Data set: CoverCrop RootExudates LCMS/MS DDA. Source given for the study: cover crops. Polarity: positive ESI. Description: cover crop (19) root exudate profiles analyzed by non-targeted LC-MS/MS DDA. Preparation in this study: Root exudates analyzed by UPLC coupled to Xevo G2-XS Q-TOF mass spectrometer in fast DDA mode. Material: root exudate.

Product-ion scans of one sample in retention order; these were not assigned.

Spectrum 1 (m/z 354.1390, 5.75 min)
ProductMz, intensity
100.1103, 9.6
121.0648, 4.6
125.0256, 4.8
131.0843, 5.0
139.0466, 4.3
149.0163, 8.5
149.0712, 12.9
149.1104, 4.6
161.0996, 4.8
166.0918, 6.0
168.0976, 7.0
169.1313, 7.9
177.0854, 4.6
182.1589, 4.5
191.9361, 17.0
192.0289, 100.0
193.9718, 4.6
194.0836, 4.6
197.1376, 6.6
207.0709, 4.8
210.1464, 6.3
214.0915, 10.4
226.0113, 5.1
227.1518, 5.5
254.8668, 14.2
258.0725, 6.3
264.0766, 5.1
272.0630, 4.8
284.1134, 4.9
294.1017, 5.5
294.1761, 5.1
297.0684, 4.8
310.1407, 77.6
311.1423, 7.4
336.0827, 5.6
336.2374, 6.5

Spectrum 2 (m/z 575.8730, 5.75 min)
ProductMz, intensity
89.0583, 47.7
124.0822, 41.3
133.0878, 100.0
155.0939, 29.1
172.1385, 23.8
177.1212, 16.7
178.1229, 33.4
179.1320, 39.1
181.1751, 14.3
185.1399, 24.3
199.1234, 26.2
221.1499, 67.3
241.2005, 15.3
319.0788, 16.2
332.2069, 15.7
351.0934, 24.3
429.2105, 13.8
441.4795, 18.6
470.3344, 13.8
483.2198, 16.2
535.2703, 18.1
535.7570, 16.7
548.9144, 14.3

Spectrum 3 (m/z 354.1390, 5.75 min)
ProductMz, intensity
83.0911, 8.6
86.0939, 4.8
100.0771, 4.5
126.1298, 4.0
129.0708, 10.4
141.0923, 6.3
143.0497, 3.7
147.1203, 4.6
148.1214, 4.8
160.0796, 4.1
168.0244, 8.2
168.1029, 10.6
192.0260, 100.0
193.0414, 7.5
199.1477, 5.4
200.0758, 4.4
236.0887, 4.4
240.1598, 6.6
246.1579, 5.4
250.1851, 8.3
264.0762, 5.3
265.0607, 4.5
267.0050, 5.8
270.1939, 6.1
284.2407, 3.8
286.1168, 6.6
291.2343, 4.4
293.1437, 8.1
298.0992, 6.3
310.1413, 84.3
311.1368, 6.1
311.1553, 15.6
313.1956, 10.4
318.2036, 7.4
338.0773, 4.4
340.1331, 3.7

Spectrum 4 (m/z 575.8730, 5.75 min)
ProductMz, intensity
114.0908, 68.9
117.0953, 31.1
133.0851, 100.0
147.1127, 37.7
155.0919, 38.7
159.1097, 73.6
171.1308, 29.3
174.0687, 28.3
177.1150, 88.7
211.1124, 28.3
242.0934, 49.1
285.1932, 31.1
331.0385, 74.5
340.2693, 80.2
342.2558, 82.1
371.7527, 56.6
440.8514, 29.3
441.9965, 28.3
444.2648, 28.3
454.3217, 49.1
454.7353, 41.5
457.7805, 66.1
458.3527, 27.4
462.1536, 51.9
499.2082, 31.1
520.3515, 36.8
520.5363, 36.8
521.3790, 27.4
530.0634, 35.9
535.2441, 44.3
559.1707, 31.1
559.2645, 39.6
559.4338, 27.4
561.3626, 34.9

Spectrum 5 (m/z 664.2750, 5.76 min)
ProductMz, intensity
122.0269, 5.1
148.0748, 7.3
166.0874, 6.5
188.0374, 6.7
188.0485, 6.6
190.0865, 14.5
208.0956, 8.2
282.1931, 4.6
310.1902, 4.6
324.2002, 13.6
352.1939, 13.7
353.1992, 4.6
354.2046, 21.3
368.2217, 6.0
372.2159, 16.5
373.2218, 4.6
378.2015, 12.0
378.2162, 6.1
396.2147, 17.1
397.2132, 4.5
414.2310, 18.1
446.1994, 4.2
489.2273, 4.4
489.2501, 9.4
518.2202, 62.9
519.2161, 7.7
519.2319, 7.1
535.2489, 100.0
536.2428, 13.7
536.2629, 10.9
601.2569, 60.5
602.2562, 12.9
602.2778, 5.9
646.2676, 7.5
647.2711, 37.4
648.2694, 6.7

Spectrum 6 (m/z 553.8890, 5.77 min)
ProductMz, intensity
100.1085, 29.8
114.0871, 73.2
114.0937, 73.1
131.1203, 41.6
196.1732, 44.1
209.1738, 32.9
211.1527, 29.2
228.1578, 62.2
228.1672, 31.1
245.1912, 32.3
268.2170, 55.9
300.2682, 28.6
322.2483, 48.4
323.2422, 55.2
324.7531, 41.6
325.2632, 81.4
327.9601, 37.3
332.2367, 29.8
341.2437, 49.8
341.2557, 29.5
347.0549, 31.7
359.2870, 27.9
368.2848, 33.3
380.8067, 31.7
389.8204, 41.0
396.3307, 32.9
410.6550, 29.2
416.3289, 32.9
451.1772, 32.9
453.8438, 55.3
454.3297, 29.2
472.8667, 35.4
481.8700, 100.0
523.4156, 37.3
526.4608, 63.3
553.8953, 56.5

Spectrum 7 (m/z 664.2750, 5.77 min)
ProductMz, intensity
148.0725, 2.9
166.0902, 3.0
190.0838, 12.5
190.0946, 6.8
208.0984, 8.0
282.1873, 7.3
310.1843, 3.2
324.1960, 11.3
326.2108, 4.1
336.1976, 3.2
350.2162, 3.5
352.1925, 10.4
354.2092, 14.6
368.2241, 6.5
372.2180, 13.0
373.2320, 3.2
378.2080, 10.9
396.2132, 15.7
396.2289, 6.7
397.2243, 3.5
414.2281, 19.5
415.2357, 3.2
489.2428, 15.4
517.2375, 3.2
518.2193, 71.6
519.2249, 14.5
535.2476, 100.0
536.2527, 23.2
555.2615, 3.1
583.2487, 3.2
601.2584, 53.0
602.2625, 15.2
646.2827, 9.0
647.2549, 10.1
647.2768, 14.4
648.2669, 5.4

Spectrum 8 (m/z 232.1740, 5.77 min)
ProductMz, intensity
95.0934, 21.4
100.9954, 22.6
108.0487, 19.6
114.0563, 29.4
117.0803, 17.7
120.0807, 39.8
121.0625, 14.7
121.0826, 38.0
121.0880, 100.0
127.0563, 31.8
131.0835, 37.3
134.0987, 19.3
135.1013, 14.6
135.1062, 30.2
143.0750, 16.5
144.0893, 20.2
145.1024, 12.8
146.1024, 58.1
147.0965, 12.8
147.1159, 22.0
150.0542, 16.5
160.1068, 25.1
161.0646, 18.4
162.1235, 16.5
162.1357, 14.7
174.0705, 14.7
174.1220, 24.5
174.1310, 41.6
183.0705, 19.0
189.1515, 37.9
196.0749, 14.1
202.1623, 28.8
204.0801, 15.9
205.0729, 19.0
205.1029, 14.7
210.1303, 14.7

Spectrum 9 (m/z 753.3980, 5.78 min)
ProductMz, intensity
129.0576, 40.6
133.1001, 18.2
267.1672, 16.6
267.1788, 59.4
285.1878, 72.0
395.7041, 26.2
410.2912, 32.5
427.2818, 79.6
427.2937, 40.2
428.2766, 16.8
428.3070, 13.6
445.2921, 100.0
446.2874, 17.5
447.2204, 16.0
447.2331, 50.9
447.2504, 20.6
448.2456, 16.8
576.7566, 13.3
582.1311, 30.8
589.3459, 39.9
590.3462, 15.4
593.2921, 73.1
607.3345, 37.8
608.3436, 19.6
608.3638, 37.1
638.4420, 20.3
669.4036, 21.0
671.1047, 22.7
735.3958, 53.3
736.3948, 38.5
736.5228, 14.7
737.4022, 16.4
753.3876, 59.1

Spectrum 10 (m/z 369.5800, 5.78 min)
ProductMz, intensity
91.0501, 8.3
96.0811, 12.4
100.1082, 26.1
100.1170, 10.8
112.1186, 12.9
113.0623, 12.4
114.0935, 100.0
121.0638, 9.7
134.0915, 8.9
136.1227, 9.9
144.9445, 11.6
148.1188, 15.6
155.1085, 8.9
155.1261, 10.8
155.1364, 17.1
168.1466, 16.7
169.1289, 10.2
182.0959, 9.4
182.1533, 11.3
193.0882, 8.3
196.1775, 20.4
208.0772, 8.1
213.1960, 16.1
223.0945, 10.2
223.1438, 8.9
228.1700, 11.3
239.0546, 17.7
239.1374, 12.1
240.1034, 8.9
241.1162, 9.1
283.1569, 8.1
295.1507, 8.6
309.2485, 9.7
321.2433, 9.1
329.1701, 8.6
353.2464, 9.9

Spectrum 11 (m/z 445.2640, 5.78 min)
ProductMz, intensity
84.0517, 13.1
107.0896, 15.7
123.0787, 11.5
151.0818, 15.7
170.1268, 10.6
173.1277, 16.6
175.1196, 28.5
192.8859, 12.5
213.1232, 20.5
222.1426, 17.6
229.1534, 11.5
235.2068, 12.5
251.0962, 31.4
265.1139, 20.5
283.2052, 11.5
284.1985, 10.9
285.1807, 58.7
285.1926, 100.0
286.1892, 29.1
311.2106, 12.8
315.2304, 26.4
317.7577, 16.3
322.2607, 13.4
345.0996, 22.7
345.1738, 11.5
345.2378, 10.6
346.0895, 14.2
351.2329, 17.6
352.2369, 14.1
356.1857, 13.1
386.1964, 14.1
403.1143, 17.6
410.2692, 15.4
411.2838, 11.8
427.2860, 29.4
427.3125, 12.2

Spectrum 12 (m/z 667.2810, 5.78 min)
ProductMz, intensity
145.0564, 35.7
148.0779, 48.6
166.0957, 29.7
168.9664, 32.7
206.0564, 39.7
221.0801, 53.5
277.1298, 46.6
284.1089, 36.7
288.0852, 44.6
312.1077, 62.5
321.0846, 52.6
342.1434, 32.7
356.2174, 45.6
371.2713, 40.7
397.2194, 61.4
415.2386, 100.0
461.1459, 65.4
470.3347, 48.6
472.3099, 36.7
491.2543, 49.6
500.2373, 49.6
520.2359, 51.6
521.2350, 41.7
537.2588, 38.7
538.2590, 55.5
550.2307, 53.5
604.2715, 45.6
622.1485, 30.7
650.2571, 30.7
650.2847, 73.2
650.3289, 47.6
651.2696, 35.7
652.4592, 29.7
657.8505, 45.6

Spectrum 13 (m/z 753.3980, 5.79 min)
ProductMz, intensity
173.0701, 20.8
194.0505, 19.1
267.1753, 61.3
286.1968, 34.7
303.0968, 39.9
338.1186, 19.1
354.1040, 26.0
389.1993, 44.5
427.2920, 61.8
428.2756, 23.1
428.2896, 37.0
436.1682, 23.1
445.2814, 35.8
445.3057, 100.0
446.3161, 35.3
516.3446, 29.5
567.2162, 21.4
589.3407, 22.0
593.2938, 23.7
594.3012, 67.8
605.5335, 22.0
607.3682, 21.4
608.3603, 23.1
619.3848, 20.2
631.9410, 27.7
651.7017, 50.8
665.7766, 24.3
669.8829, 30.0
690.3721, 19.1
718.1975, 23.7
718.2719, 22.5
736.1663, 27.7
736.4049, 52.6

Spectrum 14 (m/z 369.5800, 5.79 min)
ProductMz, intensity
79.0581, 11.4
97.0657, 21.8
112.1100, 11.4
114.0911, 100.0
126.0928, 20.1
128.0657, 17.5
131.0870, 10.9
135.1195, 10.9
139.0828, 12.7
173.0019, 10.9
196.1535, 13.1
196.1709, 47.2
203.1382, 22.3
207.0755, 20.5
210.1438, 17.9
210.1563, 11.8
213.2116, 11.4
230.2311, 12.2
239.1451, 20.1
239.1811, 26.2
252.1246, 14.8
279.2238, 11.4
282.2138, 17.0
289.1321, 18.8
296.2164, 13.5
299.0885, 11.4
302.0928, 14.8
308.0540, 11.8
311.1894, 24.5
322.2544, 12.2
323.2326, 13.1
326.1979, 11.8
328.2174, 11.4
343.2937, 18.8
352.0681, 12.7
352.2575, 24.0

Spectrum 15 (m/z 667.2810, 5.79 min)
ProductMz, intensity
127.0403, 42.4
135.0479, 32.3
173.0584, 42.4
203.0617, 56.6
207.0338, 38.4
207.0660, 33.3
297.1083, 32.3
340.2032, 41.4
342.2153, 51.5
350.1802, 40.4
372.2247, 64.7
383.0431, 62.7
388.1570, 35.4
431.2561, 88.9
471.1541, 42.6
492.2570, 50.5
500.8895, 100.0
521.2182, 71.0
521.2368, 69.7
537.2667, 42.4
538.2596, 38.2
556.7280, 39.4
594.9527, 41.4
601.9639, 47.5
606.2742, 52.5
645.9553, 49.5
650.2864, 31.9
658.0013, 37.4
658.4772, 90.9
659.8945, 45.5

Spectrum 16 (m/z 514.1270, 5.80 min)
ProductMz, intensity
129.0789, 10.0
133.0899, 9.3
147.0453, 16.2
162.0203, 9.5
193.1488, 18.1
199.0757, 23.1
204.0250, 11.9
215.1255, 100.0
215.1371, 38.7
216.1264, 10.0
221.0555, 9.5
223.0834, 21.7
228.1732, 11.9
237.0554, 13.0
237.0618, 26.7
259.1566, 29.1
287.1114, 12.6
303.1839, 20.5
315.0968, 26.2
315.1207, 23.8
317.1221, 14.2
333.1151, 13.1
340.7485, 37.9
343.0973, 10.7
365.1228, 37.6
366.1079, 9.8
366.1313, 80.7
367.1281, 14.6
399.2471, 11.4
442.8301, 9.5
443.3103, 11.2
454.7773, 12.1
456.2108, 9.3
456.5592, 10.5
470.1194, 10.2
497.2174, 12.6

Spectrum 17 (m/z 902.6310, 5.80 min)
ProductMz, intensity
67.0584, 2.4
140.0674, 1.8
174.0681, 3.4
249.1520, 1.8
325.0251, 3.3
351.2264, 1.8
370.1442, 2.0
381.1886, 2.0
397.3148, 2.3
427.1583, 2.8
432.3299, 2.5
452.2147, 1.9
463.2786, 2.3
470.1681, 2.3
486.1654, 2.2
569.3535, 3.8
587.3109, 5.7
588.2457, 2.3
641.2400, 2.9
684.2597, 2.5
692.5297, 1.8
710.1973, 2.3
732.3773, 2.8
738.0103, 2.0
748.2001, 3.0
781.8476, 2.0
861.3212, 4.8
862.7169, 2.7
867.3622, 2.1
872.8229, 2.2
885.9342, 1.8
886.5114, 6.3
886.5404, 2.7
890.3679, 1.8
894.7604, 2.4
902.6249, 100.0

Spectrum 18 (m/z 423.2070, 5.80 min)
ProductMz, intensity
119.0869, 20.2
133.1000, 20.2
135.0886, 21.3
136.0659, 14.9
147.1194, 21.8
180.1180, 14.9
183.1181, 26.0
197.1049, 19.1
203.1703, 18.6
215.1106, 19.1
219.9622, 15.9
223.1584, 14.9
225.1326, 19.5
245.1173, 22.8
261.1132, 22.3
261.1559, 21.8
265.1960, 28.7
269.1618, 36.6
287.2060, 23.4
295.1535, 32.9
298.1877, 14.9
300.1766, 14.9
308.0417, 28.2
328.1115, 17.0
331.9881, 22.8
342.1785, 23.9
342.2252, 18.1
350.1167, 20.7
353.2327, 26.0
378.2413, 15.9
393.2241, 34.0
405.1849, 19.1
405.2136, 15.4
406.1688, 21.3
406.2308, 23.9
423.2013, 100.0

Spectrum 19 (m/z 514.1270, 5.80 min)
ProductMz, intensity
119.0865, 10.8
133.0952, 19.6
136.0372, 15.3
162.0183, 16.0
199.0753, 18.2
210.1553, 18.2
211.0712, 20.9
215.1284, 100.0
215.1411, 17.3
223.0771, 43.8
226.1411, 12.5
237.0834, 10.8
241.0641, 11.3
259.1525, 22.5
267.0656, 11.0
275.0986, 11.0
276.1975, 12.5
282.0786, 11.7
289.1310, 12.7
304.0986, 13.7
315.1012, 27.3
317.1264, 19.5
322.1110, 12.7
338.7059, 10.8
343.0946, 11.7
365.1219, 60.3
365.1379, 25.4
366.1206, 80.9
366.1381, 64.6
367.1230, 16.0
367.1879, 12.7
436.1910, 13.4
442.8432, 13.2
479.1098, 15.1
493.3779, 10.8
497.2460, 21.1

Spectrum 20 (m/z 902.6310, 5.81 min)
ProductMz, intensity
257.1608, 3.3
360.1540, 3.3
361.1088, 5.0
369.0928, 2.8
381.1719, 3.4
423.2458, 2.9
453.3597, 6.8
459.3347, 2.9
511.1223, 4.3
533.1220, 3.2
606.1385, 3.7
630.2206, 2.9
672.1725, 4.3
684.4969, 5.5
718.6721, 5.0
726.2816, 2.7
737.1656, 2.7
740.0124, 2.9
751.1282, 2.8
824.1563, 2.8
824.5262, 3.2
846.0200, 5.6
857.4333, 3.7
862.1677, 4.6
862.3293, 2.9
863.4344, 3.5
869.8066, 4.2
886.3326, 5.1
886.5441, 3.6
902.6252, 100.0

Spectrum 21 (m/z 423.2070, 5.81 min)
ProductMz, intensity
99.0465, 25.2
109.0636, 24.3
119.0807, 47.6
127.0783, 25.2
128.0669, 48.6
137.0948, 28.2
149.0235, 29.1
162.0257, 23.3
174.9557, 26.2
177.0932, 25.2
177.1287, 23.3
190.1219, 30.1
193.0040, 35.9
201.0116, 32.1
203.1367, 23.3
220.9555, 24.3
244.0915, 26.2
258.1628, 26.2
274.1031, 26.2
275.7176, 24.3
279.1496, 29.1
301.1925, 23.3
307.1576, 24.3
327.1217, 90.3
347.1877, 50.5
347.8792, 30.1
351.2259, 24.3
362.2393, 27.2
363.1960, 40.8
363.2112, 28.2
365.2106, 52.4
381.1805, 27.2
393.2285, 100.0
398.8498, 39.8
405.2011, 70.9
406.3381, 26.2

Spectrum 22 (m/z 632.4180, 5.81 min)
ProductMz, intensity
133.0827, 41.9
238.0966, 26.4
256.1058, 31.0
268.0958, 71.3
303.1113, 24.0
317.1205, 34.3
333.1784, 31.8
343.0903, 23.3
444.1324, 22.5
454.3223, 23.3
462.1289, 65.1
462.2261, 27.1
470.4646, 31.8
473.2185, 22.5
478.1308, 100.0
478.1444, 76.5
496.1367, 39.9
499.3141, 36.4
532.2413, 23.3
596.1698, 27.9
597.3351, 22.5
600.2120, 32.6
601.3146, 25.6
606.9344, 28.7
615.3672, 35.7
616.2363, 36.4
625.3221, 24.0

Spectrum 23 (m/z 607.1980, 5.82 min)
ProductMz, intensity
99.0078, 5.5
114.0908, 6.1
162.0928, 9.9
167.0744, 6.8
173.0801, 11.3
189.0825, 9.4
205.1720, 14.8
267.1747, 100.0
279.1339, 5.5
285.1880, 17.8
285.1989, 8.2
371.1905, 5.7
395.1324, 6.1
404.0716, 5.8
410.1238, 7.7
410.1393, 14.4
410.1536, 11.5
411.1445, 9.9
422.3005, 13.5
447.1200, 6.8
447.2274, 25.6
447.2444, 57.6
448.2399, 25.5
448.2562, 29.4
452.3353, 5.5
453.1681, 6.3
531.2958, 11.5
559.7350, 12.1
563.3915, 5.8
567.0607, 10.2
567.2243, 5.8
567.7325, 14.3
575.7612, 6.4
581.7538, 7.4
589.3145, 8.2
589.3470, 12.9

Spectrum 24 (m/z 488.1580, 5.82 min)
ProductMz, intensity
111.0429, 33.5
114.0959, 70.4
157.0437, 28.3
163.1247, 45.5
182.1282, 32.6
189.1780, 38.7
199.1664, 31.8
201.1664, 42.9
233.1571, 33.5
247.1345, 36.9
261.1888, 37.8
268.1918, 61.0
277.2038, 30.9
281.1190, 29.2
301.1681, 34.3
307.0995, 35.2
312.2397, 29.2
352.1503, 42.9
373.1207, 35.2
390.2586, 58.4
416.1925, 93.6
424.2047, 47.2
425.2363, 32.6
434.2003, 60.1
435.1862, 35.2
435.2010, 67.8
448.0991, 32.6
452.1990, 100.0
452.2211, 71.7
470.1701, 49.8
470.2556, 31.8
470.2813, 42.1
470.3206, 40.4
471.2599, 50.7
471.2758, 55.2
471.3549, 67.6

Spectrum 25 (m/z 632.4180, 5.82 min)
ProductMz, intensity
107.0858, 29.8
161.1375, 27.7
185.0954, 57.4
258.1113, 37.6
268.0974, 61.8
317.1218, 31.2
343.0927, 28.4
347.1388, 29.1
358.1368, 36.2
372.0946, 26.2
387.2311, 23.4
387.9398, 27.7
399.1984, 30.5
410.9748, 40.4
437.2767, 43.2
452.2827, 24.1
461.1151, 34.7
468.3267, 28.4
478.1323, 23.4
478.1530, 44.0
479.1529, 35.5
480.1344, 72.3
570.4918, 23.4
576.4078, 100.0
596.3237, 31.2
601.3282, 28.4
614.1501, 46.1
624.4059, 33.6
624.4310, 45.8

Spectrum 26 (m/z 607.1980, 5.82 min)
ProductMz, intensity
133.1086, 40.4
137.0963, 22.2
140.0651, 20.9
146.1033, 28.3
200.1324, 27.6
204.0675, 29.0
205.0427, 25.6
205.1295, 26.3
243.1487, 32.3
267.1671, 100.0
267.1775, 56.9
267.1902, 24.9
268.1761, 36.4
303.1925, 23.6
306.2042, 22.2
308.0710, 35.0
353.2459, 22.2
367.1476, 21.6
389.7238, 22.9
397.1655, 36.4
399.0330, 27.6
410.1187, 43.8
410.1499, 43.1
419.2631, 30.3
447.2345, 81.9
447.2495, 99.8
448.2341, 53.9
457.3508, 24.9
466.7401, 20.2
553.1452, 30.3
553.3101, 20.2
567.2282, 29.0
570.6608, 35.0
589.3452, 39.1
598.9030, 47.8
598.9240, 37.1

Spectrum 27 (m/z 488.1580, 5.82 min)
ProductMz, intensity
100.1140, 43.4
112.1110, 22.8
121.0265, 22.8
143.0889, 24.8
145.0104, 25.5
153.0979, 28.3
165.1294, 23.4
167.1155, 51.7
193.0495, 60.7
250.0261, 27.6
279.1409, 37.9
289.2257, 45.5
291.1913, 31.0
293.1744, 35.2
307.1573, 36.5
331.7486, 22.8
348.2656, 22.1
360.1563, 51.0
383.3084, 26.9
397.3012, 26.2
402.1620, 23.4
407.1989, 31.7
407.2227, 25.5
408.2637, 25.5
427.2018, 64.8
428.2458, 23.4
431.0862, 34.5
434.1907, 100.0
434.8631, 24.1
438.3015, 22.8
452.2065, 28.3
470.1725, 45.5
470.1931, 28.2
470.2750, 26.2
470.2976, 75.8
470.3404, 35.7

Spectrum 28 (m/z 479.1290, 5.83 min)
ProductMz, intensity
114.0911, 3.5
121.0344, 2.8
149.0251, 3.6
189.0553, 3.0
207.0606, 12.2
207.0718, 7.8
215.0541, 2.6
265.1066, 100.0
266.1121, 19.6
305.1111, 2.7
375.1034, 3.6
375.1185, 4.7
397.0984, 2.7
461.1497, 2.1

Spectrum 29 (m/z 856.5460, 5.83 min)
ProductMz, intensity
113.0958, 5.8
133.0557, 6.9
133.0848, 32.5
135.0674, 3.6
173.0647, 3.7
177.1187, 25.0
219.1252, 6.2
221.1362, 10.3
233.1781, 4.0
277.1667, 3.8
311.2162, 5.4
363.2418, 5.5
398.2632, 4.1
408.2506, 6.7
443.1967, 9.5
451.2979, 4.5
465.1740, 3.7
477.1556, 4.9
529.2784, 4.0
552.2227, 4.5
562.2208, 4.1
605.3423, 10.2
625.4352, 3.6
632.7526, 7.1
642.1917, 4.4
713.8989, 3.7
789.3611, 5.0
794.0904, 3.6
796.5213, 6.3
811.4039, 6.6
814.4538, 3.7
839.5212, 100.0
840.5208, 48.7
841.5481, 4.4
850.8666, 3.6
856.5451, 62.5

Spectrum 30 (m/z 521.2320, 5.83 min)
ProductMz, intensity
109.0240, 3.5
121.1001, 4.7
133.0667, 5.8
145.0667, 7.1
147.0452, 2.8
159.0837, 5.0
173.0607, 100.0
174.0598, 3.7
174.0724, 8.4
219.1400, 3.5
273.1475, 3.1
297.1291, 4.4
299.1652, 3.0
319.1462, 3.2
320.1166, 4.0
327.2527, 3.0
329.1082, 3.2
335.1444, 4.7
347.1793, 3.9
347.1924, 10.3
347.2100, 4.4
348.1945, 7.7
373.2064, 9.2
374.2066, 3.5
399.2274, 14.2
415.2152, 37.1
416.2135, 9.4
416.2596, 3.1
427.2011, 9.2
427.2188, 14.3
428.2097, 5.6
475.2577, 8.6
493.2592, 29.5
494.2639, 5.8
503.2460, 9.1
503.2889, 6.3

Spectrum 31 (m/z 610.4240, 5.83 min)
ProductMz, intensity
114.0929, 25.4
114.0982, 26.1
118.0770, 35.8
121.0339, 25.4
140.0381, 28.5
147.0419, 29.7
173.0535, 34.0
174.0624, 40.6
179.0532, 32.7
191.0964, 49.1
266.2102, 30.3
287.0890, 37.6
300.2553, 27.9
322.2523, 31.5
325.2668, 46.7
340.2547, 31.5
341.2406, 29.7
357.3021, 27.3
382.8758, 27.9
388.2108, 77.0
428.1914, 36.4
469.6857, 28.5
481.3820, 100.0
481.8691, 35.2
482.3846, 47.9
487.3266, 26.7
488.8531, 43.6
510.3799, 35.2
510.8870, 27.3
536.4125, 26.7
538.4122, 37.1
545.4025, 64.8
601.9504, 69.7
605.4559, 44.3

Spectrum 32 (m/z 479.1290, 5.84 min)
ProductMz, intensity
207.0646, 11.1
215.0520, 4.5
265.1076, 100.0
266.1133, 8.4
301.1817, 2.9
375.1058, 7.0

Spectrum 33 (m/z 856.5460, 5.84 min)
ProductMz, intensity
133.0905, 20.4
173.0594, 5.2
177.1084, 11.8
177.1155, 12.3
193.0566, 4.9
215.0734, 5.5
217.0652, 4.2
221.1420, 9.4
226.2079, 5.5
265.1757, 16.7
271.2907, 4.1
319.2173, 9.7
323.2068, 3.9
333.1514, 5.2
339.1908, 5.2
363.2319, 8.0
407.2767, 7.1
422.1332, 4.7
513.3140, 6.1
516.2227, 5.7
532.1926, 8.5
689.4343, 6.9
702.2604, 4.2
704.3124, 4.2
706.2960, 4.2
768.2705, 4.9
799.4014, 5.7
815.1670, 5.8
821.4679, 4.7
830.0854, 3.9
838.9036, 4.4
839.5223, 100.0
840.4968, 13.9
840.5305, 23.7
848.8289, 5.8
851.3829, 4.4

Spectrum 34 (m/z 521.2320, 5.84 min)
ProductMz, intensity
131.0487, 2.7
133.0657, 7.6
145.0622, 5.1
158.0704, 2.8
159.0720, 3.1
159.0812, 6.7
159.0905, 3.8
173.0584, 100.0
174.0617, 8.0
187.0748, 2.7
193.0516, 2.7
195.0632, 3.9
317.1826, 2.5
335.1873, 7.5
339.2039, 2.8
347.1855, 29.6
347.2038, 8.5
348.1841, 2.9
373.2018, 17.3
374.2032, 3.9
387.2284, 2.7
399.2065, 3.5
399.2239, 10.3
415.2047, 18.1
415.2217, 13.9
416.2113, 3.0
416.2286, 3.3
427.2146, 44.6
428.2167, 11.6
475.2458, 5.5
476.2057, 2.8
493.2650, 28.3
494.2518, 3.6
494.2727, 6.9
503.2339, 3.6
503.2495, 6.4

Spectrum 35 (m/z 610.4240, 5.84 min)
ProductMz, intensity
114.0931, 100.0
147.0402, 36.0
152.0710, 31.5
173.0586, 67.6
179.0825, 29.7
221.1154, 35.1
287.2031, 36.9
310.2677, 40.5
328.2894, 28.8
384.2233, 41.4
416.2341, 36.9
431.3351, 30.6
433.2690, 30.6
435.3285, 36.0
440.1823, 45.9
454.3353, 57.7
481.3724, 72.0
486.7007, 31.5
491.9297, 30.6
503.3452, 29.7
537.9137, 84.0
538.4064, 29.7
538.9185, 39.6
541.3683, 36.0
545.4048, 36.9
550.4395, 28.8
552.2170, 35.1
553.2806, 34.2
592.3029, 56.6
593.1095, 67.6
601.4426, 78.3
601.9409, 75.0
601.9599, 39.4
602.4409, 60.3

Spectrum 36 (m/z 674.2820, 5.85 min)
ProductMz, intensity
173.0598, 13.8
347.1864, 6.6
348.1919, 2.1
415.2094, 7.6
427.2114, 10.6
493.2584, 19.7
494.2617, 4.9
521.2532, 100.0
522.2563, 27.0

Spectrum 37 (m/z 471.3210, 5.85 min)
ProductMz, intensity
115.0646, 15.7
121.1000, 13.5
135.1273, 11.7
137.0614, 15.5
142.0848, 24.1
145.1004, 22.6
158.1098, 12.4
163.1208, 15.7
171.1147, 10.4
173.1381, 12.6
175.1476, 21.9
177.1626, 18.8
187.1494, 58.8
189.1537, 12.2
201.1665, 11.1
203.0597, 12.6
203.1810, 14.4
205.1542, 26.9
205.1631, 76.6
213.1638, 11.7
215.1429, 36.9
223.1735, 24.4
233.1499, 49.2
233.1605, 41.5
234.1552, 19.7
241.2044, 14.2
249.1933, 11.5
283.2114, 17.5
353.1430, 20.1
373.2234, 19.2
378.3180, 11.9
400.2456, 20.1
436.3313, 12.6
453.3076, 15.2
453.3341, 100.0
454.3347, 21.7

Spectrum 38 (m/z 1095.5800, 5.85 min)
ProductMz, intensity
104.0527, 7.1
105.0605, 3.5
134.0619, 8.7
145.0547, 3.9
151.0647, 100.0
152.0682, 8.4
152.0762, 6.8
246.1691, 3.9
295.0980, 3.2
421.1362, 3.3
470.3553, 6.0
471.3353, 5.5
488.3506, 14.8
489.3640, 16.8
497.1500, 3.2
511.1390, 5.5
612.2903, 3.7
634.8677, 5.7
640.3955, 3.2
650.4194, 2.9
667.4045, 3.5
706.1829, 5.2
735.4377, 2.9
765.3918, 3.5
816.0556, 3.2
818.7797, 3.1
897.4893, 3.7
949.5668, 4.9
989.8378, 3.1
990.2392, 4.4
995.4746, 7.5
995.8041, 3.2
1045.7684, 6.5
1050.0977, 3.1
1067.5721, 9.2
1078.5438, 3.1

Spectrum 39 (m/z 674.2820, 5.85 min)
ProductMz, intensity
173.0592, 16.7
347.1885, 7.4
349.2040, 4.0
373.2031, 3.5
415.2151, 7.8
427.2141, 12.0
428.2104, 2.1
493.2590, 21.7
494.2644, 5.3
521.2529, 100.0
522.2568, 24.8

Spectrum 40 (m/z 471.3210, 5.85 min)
ProductMz, intensity
127.0791, 27.9
131.0871, 24.1
135.1219, 41.3
147.1167, 67.2
147.1229, 23.0
175.1490, 43.4
187.1493, 40.7
189.0388, 23.4
189.1640, 29.4
197.1421, 22.8
205.1570, 100.0
205.1695, 42.0
213.1619, 32.8
215.1458, 57.7
229.1637, 40.0
231.1878, 24.5
233.1469, 24.1
233.1573, 27.2
249.1849, 26.0
261.0876, 40.7
335.2308, 24.5
353.1353, 26.0
371.1459, 24.9
391.1223, 24.5
405.3183, 26.0
410.1962, 32.8
417.3145, 32.8
420.6829, 49.4
423.3270, 47.2
429.3439, 24.9
431.1449, 23.4
435.3202, 42.3
442.2541, 22.6
453.3056, 29.0
453.3445, 68.7
454.3422, 27.9
